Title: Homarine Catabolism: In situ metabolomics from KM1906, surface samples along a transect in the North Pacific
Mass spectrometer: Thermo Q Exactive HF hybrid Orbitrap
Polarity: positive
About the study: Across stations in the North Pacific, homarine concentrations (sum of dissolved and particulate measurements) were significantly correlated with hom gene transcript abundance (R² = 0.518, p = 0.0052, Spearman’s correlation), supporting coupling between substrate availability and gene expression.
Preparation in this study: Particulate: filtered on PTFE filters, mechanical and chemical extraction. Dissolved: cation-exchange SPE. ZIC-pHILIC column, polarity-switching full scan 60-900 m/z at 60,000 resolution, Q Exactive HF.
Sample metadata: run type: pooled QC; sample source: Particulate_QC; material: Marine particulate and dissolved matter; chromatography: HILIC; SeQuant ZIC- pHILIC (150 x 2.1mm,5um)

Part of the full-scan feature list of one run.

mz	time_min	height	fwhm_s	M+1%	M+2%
125.108	6.93	5.5e4	48	-	-
198.113	6.93	4.0e4	19	-	-
438.379	6.93	3.7e4	6	-	-
408.202	6.94	1.1e5	18	-	-
98.072	6.94	8.1e4	14	-	-
227.294	6.94	6.6e4	31	-	-
64.017	6.94	5.7e4	14	-	-
216.142	6.94	4.4e4	16	-	-
213.137	6.94	4.3e4	13	-	-
73.065	6.94	4.2e4	22	-	-
106.053	6.94	3.6e4	69	-	-
84.929	6.94	3.5e4	11	-	-
110.060	6.94	3.3e4	12	-	-
245.051	6.94	3.0e4	4	-	-
384.110	6.96	1.6e5	20	-	-
226.053	6.96	4.7e4	22	-	-
150.027	6.96	3.8e4	6	-	-
85.091	6.96	3.7e4	8	-	-
339.141	6.97	2.0e5	10	-	-
216.227	6.97	1.5e5	14	-	-
326.056	6.97	1.5e5	19	-	-
77.073	6.97	8.7e4	16	-	-
225.199	6.97	8.1e4	20	-	-
107.072	6.97	7.9e4	8	-	-
60.058	6.97	6.4e4	48	-	-
128.076	6.97	4.5e4	23	-	-
126.159	6.97	4.4e4	18	-	-
217.107	6.99	6.2e4	16	-	-
117.103	6.99	4.2e4	17	-	-
84.045	6.99	4.1e4	15	-	-
82.538	7.00	8.6e4	24	-	-
391.961	7.00	4.0e4	8	-	-
159.031	7.00	3.3e4	7	-	-
104.107	7.02	6.1e4	21	-	-
384.359	7.02	4.4e4	23	-	-
93.045	7.02	4.2e4	9	-	-
403.058	7.02	4.0e4	6	-	-
401.125	7.03	1.7e5	15	-	-
86.130	7.03	1.7e5	20	-	-
107.072	7.03	9.3e4	13	-	-
155.073	7.03	7.5e4	25	-	-
232.092	7.03	7.1e4	10	-	-
399.146	7.03	6.8e4	18	-	-
126.066	7.03	6.3e4	23	-	-
185.173	7.03	3.7e4	5	-	-
95.024	7.05	2.3e5	54	-	-
223.094	7.05	2.1e5	13	-	-
95.049	7.05	5.9e4	7	-	-
134.033	7.05	5.6e4	17	-	-
203.139	7.05	3.5e4	6	-	-
94.546	7.06	1.2e5	14	-	-
113.048	7.06	1.2e5	6	-	-
99.038	7.06	9.5e4	18	-	-
104.053	7.06	9.2e4	31	-	-
367.029	7.06	8.7e4	20	-	-
89.060	7.06	4.8e4	8	-	-
83.015	7.06	4.1e4	23	-	-
161.092	7.08	1.4e5	115	-	-
158.075	7.08	4.8e4	8	-	-
189.114	7.08	4.7e4	18	-	-
103.087	7.08	4.7e4	65	-	-
110.072	7.08	4.4e4	41	-	-
116.045	7.09	6.8e4	19	-	-
362.164	7.09	5.3e4	22	-	-
91.042	7.09	4.6e4	11	-	-
139.030	7.11	1.1e5	16	-	-
210.197	7.11	3.7e4	5	-	-
166.072	7.11	3.1e4	5	-	-
99.025	7.12	1.4e5	16	-	-
113.048	7.12	1.0e5	9	-	-
89.108	7.12	9.6e4	56	-	-
123.021	7.12	5.3e4	13	-	-
128.071	7.12	5.1e4	22	-	-
175.102	7.12	4.0e4	8	-	-
95.019	7.12	3.2e4	11	-	-
198.087	7.14	7.4e4	20	-	-
113.000	7.14	5.6e4	20	-	-
283.129	7.14	4.8e4	45	-	-
192.102	7.14	3.9e4	17	-	-
91.051	7.14	3.7e4	12	-	-
400.039	7.14	3.6e4	7	-	-
294.206	7.14	3.4e4	10	-	-
420.332	7.14	3.2e4	6	-	-
95.050	7.15	6.4e4	6	-	-
208.170	7.15	3.4e4	8	-	-
158.101	7.17	1.6e5	17	-	-
154.072	7.17	9.5e4	15	-	-
318.112	7.17	8.6e4	27	-	-
85.077	7.17	7.4e4	10	-	-
368.098	7.17	5.2e4	18	-	-
101.071	7.17	4.3e4	8	-	-
227.175	7.17	4.1e4	14	-	-
257.608	7.17	4.0e4	9	-	-
384.403	7.17	3.9e4	12	-	-
190.050	7.18	5.5e4	76	-	-
708.511	7.18	4.4e4	9	-	-
157.170	7.18	4.2e4	7	-	-
251.985	7.18	3.5e4	5	-	-
165.067	7.20	2.4e5	30	-	-
130.086	7.20	1.2e5	18	-	-
60.058	7.20	5.7e4	13	-	-
273.254	7.20	5.1e4	9	-	-
388.212	7.20	4.8e4	11	-	-
142.123	7.20	4.7e4	13	-	-
198.185	7.20	4.1e4	9	-	-
87.056	7.20	4.0e4	6	-	-
411.989	7.20	3.7e4	8	-	-
195.122	7.20	3.3e4	8	-	-
95.050	7.21	6.2e4	6	-	-
160.181	7.21	5.8e4	30	-	-
199.169	7.21	4.5e4	11	-	-
212.165	7.21	4.2e4	14	-	-
106.053	7.21	3.5e4	5	-	-
236.124	7.21	3.3e4	11	-	-
95.024	7.23	1.8e5	90	-	-
142.052	7.23	8.3e4	24	-	-
154.081	7.23	7.9e4	29	-	-
159.065	7.23	4.6e4	5	-	-
259.104	7.23	3.7e4	10	-	-
88.051	7.23	3.7e4	8	-	-
234.185	7.23	3.1e4	12	-	-
153.074	7.24	1.3e5	23	-	-
282.120	7.24	8.9e4	18	-	-
163.116	7.24	8.7e4	15	-	-
191.103	7.24	8.2e4	41	-	-
111.056	7.24	4.6e4	32	-	-
145.061	7.26	7.4e4	19	-	-
171.138	7.26	5.2e4	8	-	-
87.100	7.26	5.0e4	43	-	-
265.136	7.26	4.4e4	12	-	-
368.097	7.27	5.3e4	5	-	-
124.037	7.27	4.4e4	18	-	-
182.067	7.29	2.4e5	19	-	-
231.029	7.29	1.7e5	51	-	-
186.039	7.29	7.2e4	17	-	-
174.113	7.30	1.2e5	14	-	-
382.130	7.30	8.5e4	11	-	-
464.374	7.30	4.1e4	9	-	-
119.992	7.32	1.3e5	14	-	-
222.180	7.32	9.2e4	10	-	-
191.111	7.32	7.8e4	15	-	-
152.054	7.32	7.3e4	14	-	-
140.143	7.32	5.6e4	88	-	-
150.027	7.32	4.7e4	14	-	-
180.381	7.32	4.2e4	7	-	-
165.988	7.33	1.1e5	12	-	-
275.091	7.33	5.8e4	12	-	-
180.052	7.33	5.7e4	18	-	-
371.327	7.33	5.0e4	11	-	-
114.559	7.35	7.2e4	32	-	-
130.050	7.36	2.1e5	14	-	-
279.159	7.36	8.8e4	7	-	-
139.050	7.36	7.6e4	9	-	-
116.071	7.36	6.2e4	22	-	-
213.124	7.38	1.1e5	4	-	-
73.077	7.38	1.0e5	13	-	-
256.264	7.38	7.6e4	7	-	-
88.113	7.39	8.9e4	24	-	-
100.937	7.39	7.3e4	12	-	-
89.071	7.39	6.9e4	9	-	-
102.055	7.41	9.4e4	6	-	-
118.420	7.42	2.5e5	5	-	-
94.547	7.42	1.4e5	20	-	-
172.097	7.44	8.8e4	12	-	-
298.091	7.44	8.4e4	6	-	-
227.287	7.45	1.4e5	9	-	-
60.058	7.45	7.9e4	7	-	-
143.049	7.47	1.5e5	108	-	-
117.993	7.47	1.0e5	5	-	-
118.181	7.48	1.5e5	15	-	-
140.068	7.48	1.4e5	5	-	-
126.104	7.50	2.3e5	15	-	-
227.284	7.50	1.9e5	5	-	-
125.107	7.50	1.3e5	9	-	-
182.153	7.51	2.5e5	7	-	-
94.546	7.51	2.2e5	21	-	-
241.179	7.51	1.1e5	13	-	-
209.084	7.53	2.0e5	17	-	-
163.075	7.53	1.3e5	98	-	-
202.211	7.56	1.7e5	16	-	-
172.116	7.56	1.4e5	111	-	-
183.077	7.57	2.4e5	17	-	-
141.113	7.57	1.6e5	129	-	-
157.134	7.57	1.4e5	71	-	-
426.120	7.57	1.1e5	7	-	-
215.088	7.57	9.1e4	5	-	-
161.096	7.57	7.7e4	21	-	-
136.051	7.59	8.9e4	10	-	-
248.170	7.59	7.7e4	13	-	-
74.061	7.59	7.2e4	5	-	-
102.128	7.61	1.5e5	35	-	-
229.978	7.62	1.2e5	51	-	-
227.283	7.64	9.4e4	6	-	-
391.284	7.65	2.2e5	561	-	-
130.086	7.65	1.1e5	16	-	-
208.116	7.65	1.0e5	25	-	-
343.296	7.65	8.6e4	5	-	-
274.274	7.65	7.8e4	94	-	-
153.060	7.67	2.1e5	15	-	-
382.130	7.67	1.2e5	12	-	-
